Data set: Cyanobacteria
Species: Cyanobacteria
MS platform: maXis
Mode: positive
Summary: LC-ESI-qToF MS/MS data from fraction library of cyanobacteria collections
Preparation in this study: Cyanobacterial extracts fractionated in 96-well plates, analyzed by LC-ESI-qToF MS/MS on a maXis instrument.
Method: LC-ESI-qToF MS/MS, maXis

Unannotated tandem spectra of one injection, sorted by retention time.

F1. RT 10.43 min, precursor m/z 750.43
Mz: 90.98 y: 18
Mz: 158.96 y: 17
Mz: 184.89 y: 7
Mz: 271.05 y: 9
Mz: 271.23 y: 10
Mz: 294.96 y: 8
Mz: 336.92 y: 8
Mz: 339.04 y: 8
Mz: 354.80 y: 8
Mz: 362.92 y: 7
Mz: 363.93 y: 8
Mz: 376.92 y: 8
Mz: 419.20 y: 8
Mz: 437.18 y: 8
Mz: 442.87 y: 8
Mz: 443.86 y: 9
Mz: 448.89 y: 7
Mz: 465.24 y: 8
Mz: 475.93 y: 7
Mz: 476.12 y: 9
Mz: 494.57 y: 23
Mz: 495.58 y: 17
Mz: 497.82 y: 7
Mz: 617.75 y: 7
Mz: 686.72 y: 7
Mz: 706.83 y: 8
Mz: 709.38 y: 100
Mz: 710.27 y: 9
Mz: 710.38 y: 39
Mz: 710.49 y: 9
Mz: 711.38 y: 38
Mz: 712.38 y: 30
Mz: 738.81 y: 8
Mz: 746.85 y: 13
Mz: 747.86 y: 11
Mz: 750.50 y: 10

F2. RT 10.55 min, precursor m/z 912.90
Mz: 96.35 y: 7
Mz: 158.96 y: 6
Mz: 200.02 y: 6
Mz: 226.95 y: 19
Mz: 285.84 y: 6
Mz: 294.94 y: 7
Mz: 306.89 y: 6
Mz: 328.71 y: 7
Mz: 329.26 y: 6
Mz: 336.94 y: 6
Mz: 343.13 y: 6
Mz: 362.92 y: 6
Mz: 362.94 y: 6
Mz: 372.17 y: 7
Mz: 391.04 y: 6
Mz: 422.97 y: 7
Mz: 430.91 y: 12
Mz: 438.28 y: 6
Mz: 468.13 y: 7
Mz: 494.57 y: 100
Mz: 495.57 y: 44
Mz: 496.57 y: 15
Mz: 497.57 y: 6
Mz: 524.58 y: 6
Mz: 545.00 y: 7
Mz: 568.87 y: 6
Mz: 608.88 y: 8
Mz: 672.79 y: 6
Mz: 702.85 y: 6
Mz: 779.27 y: 7
Mz: 848.18 y: 6
Mz: 852.46 y: 6
Mz: 874.01 y: 7
Mz: 879.63 y: 6
Mz: 909.51 y: 8
Mz: 909.66 y: 9

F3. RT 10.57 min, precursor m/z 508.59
Mz: 74.86 y: 6
Mz: 148.00 y: 6
Mz: 158.97 y: 6
Mz: 170.96 y: 7
Mz: 216.45 y: 7
Mz: 221.10 y: 6
Mz: 226.95 y: 14
Mz: 238.91 y: 7
Mz: 260.89 y: 6
Mz: 262.92 y: 6
Mz: 283.29 y: 8
Mz: 306.89 y: 12
Mz: 366.89 y: 7
Mz: 371.17 y: 6
Mz: 381.21 y: 6
Mz: 395.84 y: 7
Mz: 439.16 y: 5
Mz: 440.16 y: 7
Mz: 466.50 y: 7
Mz: 471.80 y: 6
Mz: 489.80 y: 6
Mz: 503.81 y: 8
Mz: 505.34 y: 6
Mz: 505.52 y: 6
Mz: 506.50 y: 6
Mz: 506.56 y: 21
Mz: 508.38 y: 7
Mz: 508.58 y: 100
Mz: 508.73 y: 6

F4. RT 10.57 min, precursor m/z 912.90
Mz: 48.41 y: 8
Mz: 54.75 y: 9
Mz: 200.96 y: 9
Mz: 226.96 y: 14
Mz: 227.95 y: 9
Mz: 228.96 y: 9
Mz: 275.19 y: 9
Mz: 306.89 y: 12
Mz: 336.92 y: 8
Mz: 339.97 y: 7
Mz: 369.18 y: 8
Mz: 440.16 y: 8
Mz: 442.42 y: 7
Mz: 443.13 y: 8
Mz: 454.51 y: 8
Mz: 478.76 y: 7
Mz: 494.56 y: 100
Mz: 495.57 y: 68
Mz: 495.63 y: 8
Mz: 496.58 y: 9
Mz: 509.95 y: 9
Mz: 578.85 y: 8
Mz: 592.80 y: 8
Mz: 643.10 y: 7
Mz: 646.83 y: 10
Mz: 650.67 y: 10
Mz: 676.87 y: 8
Mz: 693.84 y: 8
Mz: 729.26 y: 8
Mz: 776.79 y: 9
Mz: 848.64 y: 11
Mz: 867.97 y: 8
Mz: 875.83 y: 8
Mz: 909.55 y: 9
Mz: 910.57 y: 8
Mz: 912.56 y: 9

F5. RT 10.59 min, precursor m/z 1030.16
Mz: 103.19 y: 6
Mz: 158.96 y: 12
Mz: 216.93 y: 6
Mz: 226.95 y: 19
Mz: 284.91 y: 6
Mz: 288.93 y: 8
Mz: 297.90 y: 6
Mz: 344.24 y: 7
Mz: 362.73 y: 6
Mz: 388.85 y: 6
Mz: 416.24 y: 10
Mz: 420.88 y: 6
Mz: 446.39 y: 8
Mz: 472.90 y: 7
Mz: 494.56 y: 100
Mz: 495.51 y: 8
Mz: 495.57 y: 68
Mz: 496.57 y: 16
Mz: 524.84 y: 7
Mz: 550.76 y: 7
Mz: 577.12 y: 6
Mz: 583.26 y: 7
Mz: 592.86 y: 6
Mz: 669.16 y: 6
Mz: 699.85 y: 6
Mz: 744.01 y: 9
Mz: 755.58 y: 6
Mz: 761.84 y: 6
Mz: 850.81 y: 6
Mz: 897.51 y: 6
Mz: 930.98 y: 6
Mz: 962.18 y: 7
Mz: 982.23 y: 7
Mz: 997.28 y: 6
Mz: 1025.74 y: 5
Mz: 1026.73 y: 6

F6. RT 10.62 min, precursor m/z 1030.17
Mz: 116.44 y: 6
Mz: 207.14 y: 5
Mz: 226.95 y: 11
Mz: 237.15 y: 6
Mz: 242.92 y: 6
Mz: 289.93 y: 5
Mz: 319.72 y: 5
Mz: 324.15 y: 4
Mz: 337.94 y: 5
Mz: 354.89 y: 6
Mz: 362.92 y: 8
Mz: 400.96 y: 4
Mz: 404.91 y: 7
Mz: 430.09 y: 5
Mz: 430.92 y: 5
Mz: 431.91 y: 5
Mz: 476.74 y: 5
Mz: 478.45 y: 7
Mz: 482.76 y: 5
Mz: 488.78 y: 5
Mz: 494.56 y: 100
Mz: 495.35 y: 5
Mz: 495.57 y: 25
Mz: 496.57 y: 9
Mz: 522.60 y: 5
Mz: 532.83 y: 5
Mz: 547.44 y: 4
Mz: 621.84 y: 5
Mz: 698.79 y: 5
Mz: 894.28 y: 6
Mz: 894.34 y: 5
Mz: 904.70 y: 5
Mz: 927.76 y: 6
Mz: 927.82 y: 6
Mz: 961.28 y: 7
Mz: 1000.73 y: 5

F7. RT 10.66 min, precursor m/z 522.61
Mz: 94.33 y: 1
Mz: 131.96 y: 1
Mz: 175.95 y: 1
Mz: 179.80 y: 1
Mz: 184.89 y: 2
Mz: 214.65 y: 2
Mz: 226.95 y: 1
Mz: 252.87 y: 1
Mz: 268.30 y: 2
Mz: 270.32 y: 7
Mz: 271.31 y: 2
Mz: 300.55 y: 1
Mz: 303.88 y: 1
Mz: 309.52 y: 1
Mz: 310.57 y: 1
Mz: 320.86 y: 2
Mz: 337.44 y: 1
Mz: 352.83 y: 1
Mz: 354.47 y: 1
Mz: 357.15 y: 1
Mz: 374.69 y: 1
Mz: 385.18 y: 1
Mz: 388.85 y: 1
Mz: 449.73 y: 1
Mz: 462.18 y: 1
Mz: 475.26 y: 1
Mz: 489.31 y: 1
Mz: 513.24 y: 1
Mz: 515.28 y: 1
Mz: 518.42 y: 1
Mz: 519.31 y: 1
Mz: 519.57 y: 2
Mz: 520.58 y: 3
Mz: 520.88 y: 1
Mz: 522.44 y: 1
Mz: 522.60 y: 100

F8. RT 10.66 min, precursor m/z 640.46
Mz: 122.09 y: 5
Mz: 158.97 y: 5
Mz: 174.58 y: 6
Mz: 226.95 y: 10
Mz: 231.21 y: 7
Mz: 231.93 y: 6
Mz: 242.93 y: 5
Mz: 283.25 y: 5
Mz: 298.87 y: 7
Mz: 301.01 y: 6
Mz: 301.18 y: 9
Mz: 301.21 y: 5
Mz: 371.16 y: 7
Mz: 371.89 y: 8
Mz: 430.90 y: 11
Mz: 437.87 y: 5
Mz: 439.20 y: 5
Mz: 472.82 y: 6
Mz: 472.94 y: 5
Mz: 483.53 y: 6
Mz: 502.96 y: 6
Mz: 507.12 y: 7
Mz: 559.57 y: 6
Mz: 570.85 y: 6
Mz: 574.86 y: 5
Mz: 596.98 y: 5
Mz: 606.38 y: 6
Mz: 607.38 y: 5
Mz: 620.68 y: 5
Mz: 633.51 y: 6
Mz: 633.84 y: 5
Mz: 637.98 y: 5
Mz: 638.46 y: 6
Mz: 640.24 y: 5
Mz: 640.44 y: 100
Mz: 640.60 y: 8

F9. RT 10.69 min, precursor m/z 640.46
Mz: 108.08 y: 4
Mz: 133.09 y: 5
Mz: 158.96 y: 11
Mz: 179.99 y: 4
Mz: 184.89 y: 3
Mz: 200.95 y: 4
Mz: 226.95 y: 10
Mz: 228.96 y: 3
Mz: 255.23 y: 5
Mz: 284.25 y: 5
Mz: 294.15 y: 3
Mz: 306.91 y: 4
Mz: 354.88 y: 5
Mz: 369.14 y: 4
Mz: 392.79 y: 4
Mz: 405.93 y: 3
Mz: 430.91 y: 4
Mz: 472.94 y: 4
Mz: 499.91 y: 4
Mz: 505.19 y: 3
Mz: 505.99 y: 4
Mz: 520.57 y: 3
Mz: 538.59 y: 3
Mz: 538.71 y: 3
Mz: 556.87 y: 4
Mz: 589.61 y: 4
Mz: 601.85 y: 4
Mz: 607.38 y: 4
Mz: 621.44 y: 4
Mz: 630.78 y: 5
Mz: 637.40 y: 4
Mz: 637.97 y: 9
Mz: 638.49 y: 4
Mz: 640.14 y: 4
Mz: 640.44 y: 100
Mz: 640.57 y: 6

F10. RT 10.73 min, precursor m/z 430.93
Mz: 59.27 y: 5
Mz: 90.98 y: 4
Mz: 116.30 y: 6
Mz: 135.51 y: 5
Mz: 140.60 y: 4
Mz: 158.96 y: 14
Mz: 164.32 y: 4
Mz: 172.12 y: 5
Mz: 176.97 y: 4
Mz: 213.11 y: 5
Mz: 226.92 y: 5
Mz: 226.95 y: 100
Mz: 227.96 y: 15
Mz: 228.98 y: 4
Mz: 294.94 y: 8
Mz: 294.97 y: 5
Mz: 295.09 y: 5
Mz: 296.87 y: 5
Mz: 362.92 y: 9
Mz: 363.93 y: 8
Mz: 427.24 y: 4
Mz: 429.24 y: 8
Mz: 429.29 y: 6
Mz: 429.33 y: 5
Mz: 431.04 y: 6
Mz: 431.24 y: 5

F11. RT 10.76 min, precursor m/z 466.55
Mz: 107.77 y: 6
Mz: 158.97 y: 10
Mz: 187.13 y: 5
Mz: 226.95 y: 17
Mz: 243.96 y: 8
Mz: 258.28 y: 6
Mz: 295.98 y: 7
Mz: 329.12 y: 6
Mz: 351.33 y: 7
Mz: 353.80 y: 7
Mz: 354.83 y: 5
Mz: 354.98 y: 6
Mz: 362.91 y: 7
Mz: 365.14 y: 6
Mz: 398.41 y: 7
Mz: 424.98 y: 8
Mz: 426.17 y: 9
Mz: 450.47 y: 6
Mz: 460.17 y: 6
Mz: 463.29 y: 6
Mz: 466.31 y: 5
Mz: 466.37 y: 11
Mz: 466.53 y: 100

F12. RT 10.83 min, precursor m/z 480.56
Mz: 109.44 y: 3
Mz: 144.57 y: 3
Mz: 158.96 y: 3
Mz: 184.89 y: 4
Mz: 186.18 y: 3
Mz: 226.95 y: 3
Mz: 228.23 y: 7
Mz: 229.24 y: 4
Mz: 232.91 y: 4
Mz: 242.29 y: 5
Mz: 256.27 y: 3
Mz: 270.31 y: 4
Mz: 277.91 y: 5
Mz: 294.33 y: 3
Mz: 326.35 y: 3
Mz: 333.97 y: 3
Mz: 416.11 y: 4
Mz: 441.30 y: 3
Mz: 442.29 y: 3
Mz: 446.30 y: 3
Mz: 448.84 y: 4
Mz: 456.97 y: 4
Mz: 477.32 y: 4
Mz: 478.15 y: 4
Mz: 478.49 y: 3
Mz: 480.24 y: 3
Mz: 480.55 y: 100
Mz: 480.63 y: 3

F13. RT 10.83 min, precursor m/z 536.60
Mz: 135.08 y: 8
Mz: 158.97 y: 8
Mz: 162.91 y: 11
Mz: 184.89 y: 8
Mz: 186.88 y: 9
Mz: 194.99 y: 9
Mz: 250.08 y: 7
Mz: 270.31 y: 7
Mz: 271.33 y: 8
Mz: 284.29 y: 15
Mz: 285.30 y: 7
Mz: 295.23 y: 12
Mz: 318.79 y: 9
Mz: 330.93 y: 8
Mz: 336.80 y: 9
Mz: 349.69 y: 8
Mz: 371.16 y: 8
Mz: 381.80 y: 9
Mz: 386.75 y: 10
Mz: 398.88 y: 7
Mz: 440.17 y: 10
Mz: 446.71 y: 11
Mz: 451.22 y: 10
Mz: 453.78 y: 6
Mz: 489.81 y: 9
Mz: 492.99 y: 11
Mz: 494.58 y: 7
Mz: 502.87 y: 7
Mz: 519.56 y: 8
Mz: 520.55 y: 12
Mz: 532.87 y: 9
Mz: 533.57 y: 6
Mz: 533.83 y: 10
Mz: 534.56 y: 7
Mz: 536.52 y: 7
Mz: 536.58 y: 100

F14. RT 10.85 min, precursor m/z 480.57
Mz: 125.10 y: 3
Mz: 146.12 y: 4
Mz: 174.94 y: 3
Mz: 176.06 y: 3
Mz: 226.98 y: 4
Mz: 228.23 y: 14
Mz: 242.93 y: 3
Mz: 256.26 y: 3
Mz: 256.30 y: 4
Mz: 256.42 y: 3
Mz: 278.11 y: 3
Mz: 310.97 y: 3
Mz: 359.24 y: 3
Mz: 372.09 y: 4
Mz: 390.18 y: 3
Mz: 401.23 y: 3
Mz: 441.29 y: 4
Mz: 445.30 y: 4
Mz: 476.71 y: 3
Mz: 477.34 y: 3
Mz: 477.35 y: 3
Mz: 478.23 y: 4
Mz: 478.41 y: 3
Mz: 480.25 y: 4
Mz: 480.55 y: 100

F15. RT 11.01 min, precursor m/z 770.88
Mz: 158.96 y: 39
Mz: 159.96 y: 6
Mz: 163.20 y: 7
Mz: 224.92 y: 10
Mz: 226.95 y: 100
Mz: 227.96 y: 13
Mz: 235.14 y: 9
Mz: 249.15 y: 7
Mz: 288.92 y: 7
Mz: 291.13 y: 7
Mz: 352.91 y: 8
Mz: 362.93 y: 35
Mz: 363.93 y: 7
Mz: 430.91 y: 94
Mz: 466.83 y: 8
Mz: 469.92 y: 15
Mz: 481.51 y: 7
Mz: 490.88 y: 8
Mz: 495.58 y: 9
Mz: 498.90 y: 72
Mz: 499.91 y: 7
Mz: 522.18 y: 7
Mz: 546.33 y: 7
Mz: 565.94 y: 8
Mz: 566.88 y: 50
Mz: 567.90 y: 9
Mz: 568.93 y: 8
Mz: 634.47 y: 8
Mz: 634.88 y: 30
Mz: 635.89 y: 7
Mz: 692.82 y: 7
Mz: 701.15 y: 7
Mz: 701.38 y: 7
Mz: 701.81 y: 8
Mz: 767.33 y: 7
Mz: 768.52 y: 7

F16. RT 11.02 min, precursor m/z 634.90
Mz: 133.98 y: 6
Mz: 136.47 y: 8
Mz: 157.05 y: 7
Mz: 158.96 y: 28
Mz: 171.23 y: 6
Mz: 184.89 y: 7
Mz: 226.95 y: 100
Mz: 227.95 y: 6
Mz: 228.06 y: 7
Mz: 242.93 y: 7
Mz: 252.88 y: 7
Mz: 258.28 y: 7
Mz: 264.25 y: 9
Mz: 282.32 y: 8
Mz: 289.03 y: 7
Mz: 292.84 y: 8
Mz: 294.93 y: 7
Mz: 298.16 y: 6
Mz: 347.27 y: 7
Mz: 362.93 y: 78
Mz: 363.93 y: 8
Mz: 364.39 y: 9
Mz: 396.92 y: 8
Mz: 430.91 y: 49
Mz: 482.53 y: 13
Mz: 498.91 y: 17
Mz: 498.96 y: 8
Mz: 500.91 y: 10
Mz: 506.56 y: 6
Mz: 536.58 y: 10
Mz: 537.59 y: 7
Mz: 595.07 y: 7
Mz: 599.34 y: 7
Mz: 618.49 y: 6
Mz: 632.40 y: 6
Mz: 632.44 y: 7

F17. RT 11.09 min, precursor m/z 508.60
Mz: 103.55 y: 5
Mz: 133.99 y: 5
Mz: 158.96 y: 6
Mz: 185.07 y: 6
Mz: 207.95 y: 4
Mz: 226.95 y: 6
Mz: 227.95 y: 4
Mz: 254.29 y: 9
Mz: 256.31 y: 7
Mz: 262.91 y: 4
Mz: 268.94 y: 6
Mz: 270.31 y: 10
Mz: 290.92 y: 6
Mz: 307.90 y: 5
Mz: 308.92 y: 6
Mz: 345.86 y: 4
Mz: 351.21 y: 4
Mz: 357.16 y: 6
Mz: 369.90 y: 4
Mz: 370.87 y: 4
Mz: 370.97 y: 5
Mz: 371.17 y: 13
Mz: 372.18 y: 5
Mz: 374.89 y: 4
Mz: 438.24 y: 5
Mz: 439.15 y: 9
Mz: 456.84 y: 5
Mz: 469.32 y: 5
Mz: 505.30 y: 6
Mz: 505.52 y: 5
Mz: 505.57 y: 4
Mz: 506.34 y: 6
Mz: 506.57 y: 12
Mz: 508.33 y: 7
Mz: 508.58 y: 100
Mz: 508.80 y: 5

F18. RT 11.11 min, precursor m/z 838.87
Mz: 90.97 y: 7
Mz: 132.99 y: 7
Mz: 136.52 y: 7
Mz: 158.97 y: 6
Mz: 159.96 y: 6
Mz: 173.15 y: 7
Mz: 226.95 y: 100
Mz: 270.98 y: 6
Mz: 277.14 y: 7
Mz: 294.86 y: 7
Mz: 294.94 y: 10
Mz: 296.33 y: 6
Mz: 357.15 y: 6
Mz: 362.93 y: 17
Mz: 390.78 y: 6
Mz: 430.91 y: 35
Mz: 431.91 y: 11
Mz: 469.34 y: 7
Mz: 498.90 y: 22
Mz: 499.90 y: 10
Mz: 510.35 y: 9
Mz: 566.89 y: 44
Mz: 567.89 y: 6
Mz: 569.91 y: 6
Mz: 583.88 y: 6
Mz: 634.87 y: 19
Mz: 636.90 y: 10
Mz: 701.40 y: 6
Mz: 701.85 y: 6
Mz: 702.86 y: 36
Mz: 761.05 y: 7
Mz: 770.86 y: 10
Mz: 771.87 y: 8
Mz: 790.97 y: 8
Mz: 838.58 y: 11
Mz: 838.83 y: 20

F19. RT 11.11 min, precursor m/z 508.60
Mz: 135.05 y: 9
Mz: 140.14 y: 7
Mz: 158.96 y: 9
Mz: 198.22 y: 7
Mz: 218.94 y: 7
Mz: 226.95 y: 11
Mz: 254.29 y: 6
Mz: 265.09 y: 7
Mz: 270.31 y: 7
Mz: 302.18 y: 6
Mz: 362.93 y: 6
Mz: 371.15 y: 14
Mz: 371.18 y: 6
Mz: 372.18 y: 7
Mz: 373.16 y: 7
Mz: 375.08 y: 6
Mz: 429.73 y: 7
Mz: 439.16 y: 12
Mz: 439.20 y: 6
Mz: 451.52 y: 8
Mz: 453.79 y: 7
Mz: 464.51 y: 5
Mz: 472.25 y: 6
Mz: 476.31 y: 7
Mz: 485.62 y: 6
Mz: 505.51 y: 6
Mz: 505.59 y: 6
Mz: 506.56 y: 18
Mz: 506.63 y: 9
Mz: 508.31 y: 9
Mz: 508.58 y: 100

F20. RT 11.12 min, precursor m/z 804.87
Mz: 158.96 y: 9
Mz: 197.11 y: 8
Mz: 200.95 y: 8
Mz: 203.10 y: 8
Mz: 222.08 y: 10
Mz: 226.95 y: 100
Mz: 242.92 y: 9
Mz: 271.97 y: 8
Mz: 288.92 y: 9
Mz: 293.96 y: 8
Mz: 294.94 y: 18
Mz: 311.94 y: 9
Mz: 336.93 y: 12
Mz: 362.92 y: 35
Mz: 430.91 y: 19
Mz: 431.93 y: 9
Mz: 463.19 y: 8
Mz: 494.57 y: 8
Mz: 496.14 y: 9
Mz: 498.90 y: 13
Mz: 500.53 y: 8
Mz: 508.95 y: 10
Mz: 535.95 y: 8
Mz: 566.89 y: 22
Mz: 586.53 y: 8
Mz: 634.87 y: 10
Mz: 636.90 y: 8
Mz: 666.83 y: 10
Mz: 669.96 y: 9
Mz: 727.68 y: 8
Mz: 767.50 y: 11
Mz: 771.38 y: 8
Mz: 800.59 y: 8
Mz: 801.59 y: 11
Mz: 802.57 y: 9
Mz: 804.81 y: 8

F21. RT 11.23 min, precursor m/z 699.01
Mz: 53.87 y: 7
Mz: 89.01 y: 6
Mz: 158.96 y: 13
Mz: 167.02 y: 7
Mz: 226.95 y: 100
Mz: 227.96 y: 8
Mz: 242.93 y: 7
Mz: 278.21 y: 6
Mz: 294.93 y: 12
Mz: 311.29 y: 6
Mz: 316.98 y: 7
Mz: 341.96 y: 6
Mz: 362.93 y: 13
Mz: 389.99 y: 8
Mz: 430.91 y: 41
Mz: 431.92 y: 6
Mz: 480.53 y: 9
Mz: 498.83 y: 8
Mz: 498.89 y: 21
Mz: 498.95 y: 6
Mz: 566.89 y: 44
Mz: 585.49 y: 7
Mz: 597.80 y: 6
Mz: 618.82 y: 7
Mz: 634.87 y: 16
Mz: 635.45 y: 8
Mz: 660.76 y: 10
Mz: 664.95 y: 7
Mz: 669.59 y: 6
Mz: 669.97 y: 6
Mz: 674.89 y: 8
Mz: 695.72 y: 7
Mz: 696.03 y: 8
Mz: 696.51 y: 8
Mz: 696.65 y: 22
Mz: 698.99 y: 17

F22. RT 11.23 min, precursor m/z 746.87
Mz: 47.13 y: 8
Mz: 146.12 y: 10
Mz: 158.97 y: 10
Mz: 226.95 y: 56
Mz: 252.88 y: 8
Mz: 270.19 y: 10
Mz: 282.31 y: 8
Mz: 282.82 y: 9
Mz: 301.21 y: 8
Mz: 336.93 y: 9
Mz: 352.80 y: 8
Mz: 362.93 y: 8
Mz: 378.89 y: 9
Mz: 413.27 y: 8
Mz: 430.92 y: 9
Mz: 431.92 y: 9
Mz: 438.31 y: 9
Mz: 446.93 y: 8
Mz: 456.85 y: 8
Mz: 490.31 y: 8
Mz: 494.56 y: 33
Mz: 495.58 y: 8
Mz: 520.60 y: 9
Mz: 521.87 y: 9
Mz: 588.78 y: 9
Mz: 608.89 y: 12
Mz: 609.33 y: 8
Mz: 653.34 y: 10
Mz: 693.35 y: 11
Mz: 709.38 y: 100
Mz: 710.39 y: 23
Mz: 711.37 y: 19
Mz: 734.52 y: 11
Mz: 743.68 y: 8
Mz: 744.84 y: 12
Mz: 746.84 y: 25

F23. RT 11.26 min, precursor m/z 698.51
Mz: 146.13 y: 8
Mz: 158.96 y: 16
Mz: 163.03 y: 9
Mz: 191.01 y: 10
Mz: 226.95 y: 100
Mz: 254.06 y: 9
Mz: 272.85 y: 10
Mz: 294.94 y: 17
Mz: 334.16 y: 8
Mz: 362.92 y: 18
Mz: 386.19 y: 10
Mz: 425.13 y: 8
Mz: 430.91 y: 43
Mz: 431.36 y: 9
Mz: 432.92 y: 8
Mz: 469.92 y: 9
Mz: 489.79 y: 8
Mz: 493.12 y: 9
Mz: 494.56 y: 9
Mz: 495.56 y: 9
Mz: 498.90 y: 18
Mz: 511.18 y: 8
Mz: 565.14 y: 8
Mz: 566.89 y: 53
Mz: 584.30 y: 8
Mz: 585.30 y: 10
Mz: 629.51 y: 10
Mz: 634.87 y: 23
Mz: 665.41 y: 10
Mz: 665.99 y: 9
Mz: 669.49 y: 12
Mz: 669.98 y: 8
Mz: 676.56 y: 8
Mz: 696.53 y: 8
Mz: 696.70 y: 10
Mz: 698.49 y: 61

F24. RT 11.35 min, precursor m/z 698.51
Mz: 65.30 y: 6
Mz: 120.99 y: 6
Mz: 123.10 y: 5
Mz: 150.05 y: 5
Mz: 156.98 y: 6
Mz: 158.96 y: 10
Mz: 226.95 y: 59
Mz: 227.96 y: 5
Mz: 294.94 y: 6
Mz: 311.30 y: 10
Mz: 345.54 y: 7
Mz: 362.92 y: 17
Mz: 395.19 y: 6
Mz: 418.97 y: 5
Mz: 422.89 y: 6
Mz: 430.92 y: 37
Mz: 442.87 y: 5
Mz: 494.56 y: 5
Mz: 498.95 y: 6
Mz: 566.89 y: 22
Mz: 566.95 y: 5
Mz: 567.90 y: 5
Mz: 597.52 y: 6
Mz: 633.15 y: 5
Mz: 634.87 y: 9
Mz: 634.93 y: 6
Mz: 651.87 y: 6
Mz: 665.41 y: 5
Mz: 669.48 y: 6
Mz: 694.63 y: 5
Mz: 695.47 y: 9
Mz: 696.53 y: 5
Mz: 696.63 y: 6
Mz: 698.41 y: 5
Mz: 698.48 y: 100
Mz: 698.90 y: 7

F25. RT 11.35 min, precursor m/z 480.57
Mz: 149.07 y: 9
Mz: 158.97 y: 11
Mz: 186.91 y: 10
Mz: 200.21 y: 8
Mz: 242.28 y: 9
Mz: 256.26 y: 11
Mz: 301.18 y: 10
Mz: 306.99 y: 8
Mz: 359.17 y: 11
Mz: 371.16 y: 9
Mz: 380.17 y: 8
Mz: 385.23 y: 9
Mz: 413.26 y: 8
Mz: 439.15 y: 11
Mz: 441.29 y: 5
Mz: 460.28 y: 10
Mz: 477.43 y: 8
Mz: 478.48 y: 6
Mz: 480.43 y: 15
Mz: 480.55 y: 100
Mz: 480.62 y: 11

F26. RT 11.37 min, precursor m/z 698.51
Mz: 75.49 y: 6
Mz: 158.97 y: 6
Mz: 158.99 y: 4
Mz: 164.98 y: 4
Mz: 200.94 y: 3
Mz: 216.92 y: 3
Mz: 226.40 y: 5
Mz: 226.95 y: 32
Mz: 294.93 y: 9
Mz: 311.30 y: 3
Mz: 362.93 y: 11
Mz: 363.93 y: 4
Mz: 371.16 y: 4
Mz: 401.31 y: 4
Mz: 416.33 y: 4
Mz: 418.83 y: 3
Mz: 430.91 y: 27
Mz: 451.89 y: 3
Mz: 494.13 y: 3
Mz: 535.31 y: 5
Mz: 561.06 y: 3
Mz: 566.89 y: 17
Mz: 616.09 y: 3
Mz: 634.87 y: 5
Mz: 652.63 y: 3
Mz: 669.47 y: 4
Mz: 677.44 y: 4
Mz: 692.75 y: 3
Mz: 694.41 y: 3
Mz: 695.94 y: 4
Mz: 696.01 y: 4
Mz: 696.52 y: 4
Mz: 696.67 y: 3
Mz: 698.23 y: 3
Mz: 698.43 y: 4
Mz: 698.48 y: 100

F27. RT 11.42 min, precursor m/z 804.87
Mz: 146.12 y: 9
Mz: 157.13 y: 10
Mz: 158.96 y: 16
Mz: 226.95 y: 100
Mz: 227.69 y: 8
Mz: 283.27 y: 11
Mz: 294.94 y: 16
Mz: 295.93 y: 12
Mz: 302.08 y: 8
Mz: 320.86 y: 9
Mz: 353.02 y: 9
Mz: 362.93 y: 18
Mz: 409.20 y: 8
Mz: 430.91 y: 36
Mz: 431.92 y: 6
Mz: 437.20 y: 10
Mz: 494.56 y: 8
Mz: 495.57 y: 8
Mz: 498.91 y: 20
Mz: 506.37 y: 10
Mz: 566.89 y: 10
Mz: 567.90 y: 8
Mz: 598.82 y: 8
Mz: 604.47 y: 8
Mz: 605.89 y: 8
Mz: 634.88 y: 18
Mz: 635.88 y: 9
Mz: 704.89 y: 8
Mz: 722.44 y: 8
Mz: 733.56 y: 8
Mz: 756.02 y: 10
Mz: 778.87 y: 8
Mz: 796.79 y: 10
Mz: 800.62 y: 8
Mz: 801.60 y: 9
Mz: 802.12 y: 9

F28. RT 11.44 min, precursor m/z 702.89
Mz: 65.94 y: 7
Mz: 158.96 y: 26
Mz: 163.01 y: 7
Mz: 226.62 y: 7
Mz: 226.95 y: 100
Mz: 243.94 y: 7
Mz: 292.97 y: 8
Mz: 294.94 y: 9
Mz: 300.90 y: 7
Mz: 361.13 y: 7
Mz: 362.93 y: 41
Mz: 363.92 y: 10
Mz: 369.92 y: 8
Mz: 402.94 y: 8
Mz: 430.91 y: 68
Mz: 431.91 y: 10
Mz: 448.91 y: 7
Mz: 494.56 y: 12
Mz: 495.56 y: 7
Mz: 498.90 y: 43
Mz: 499.87 y: 7
Mz: 566.89 y: 23
Mz: 569.46 y: 7
Mz: 663.59 y: 7
Mz: 669.46 y: 10
Mz: 671.95 y: 8
Mz: 688.56 y: 7
Mz: 698.59 y: 7
Mz: 698.99 y: 42
Mz: 699.28 y: 8
Mz: 699.49 y: 51
Mz: 699.60 y: 7
Mz: 699.74 y: 10
Mz: 700.46 y: 7
Mz: 700.60 y: 8
Mz: 701.10 y: 8

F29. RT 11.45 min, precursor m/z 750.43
Mz: 158.97 y: 5
Mz: 174.94 y: 6
Mz: 226.95 y: 22
Mz: 250.90 y: 6
Mz: 292.94 y: 5
Mz: 327.14 y: 5
Mz: 411.19 y: 5
Mz: 430.91 y: 8
Mz: 494.57 y: 6
Mz: 495.57 y: 7
Mz: 496.56 y: 5
Mz: 502.11 y: 5
Mz: 503.22 y: 5
Mz: 532.44 y: 5
Mz: 583.88 y: 5
Mz: 587.05 y: 5
Mz: 612.90 y: 5
Mz: 621.38 y: 5
Mz: 667.18 y: 6
Mz: 684.10 y: 5
Mz: 686.44 y: 5
Mz: 693.35 y: 12
Mz: 694.36 y: 7
Mz: 694.45 y: 5
Mz: 707.37 y: 5
Mz: 709.38 y: 100
Mz: 710.38 y: 40
Mz: 710.49 y: 8
Mz: 711.38 y: 54
Mz: 712.39 y: 17
Mz: 713.99 y: 5
Mz: 746.43 y: 5
Mz: 746.85 y: 8
Mz: 747.55 y: 6
Mz: 747.84 y: 6
Mz: 750.51 y: 5

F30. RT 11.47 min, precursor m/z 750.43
Mz: 56.92 y: 4
Mz: 73.05 y: 6
Mz: 162.94 y: 4
Mz: 198.11 y: 4
Mz: 200.97 y: 4
Mz: 216.13 y: 5
Mz: 226.95 y: 18
Mz: 247.17 y: 5
Mz: 301.21 y: 5
Mz: 320.86 y: 4
Mz: 329.25 y: 4
Mz: 362.92 y: 10
Mz: 393.86 y: 4
Mz: 447.90 y: 4
Mz: 448.15 y: 5
Mz: 494.56 y: 6
Mz: 495.58 y: 7
Mz: 539.18 y: 6
Mz: 655.34 y: 5
Mz: 693.33 y: 4
Mz: 695.33 y: 5
Mz: 697.33 y: 5
Mz: 709.38 y: 100
Mz: 710.38 y: 46
Mz: 711.38 y: 48
Mz: 712.38 y: 22
Mz: 713.39 y: 4
Mz: 713.51 y: 4
Mz: 735.24 y: 6
Mz: 746.84 y: 9
Mz: 747.85 y: 16
Mz: 748.63 y: 4
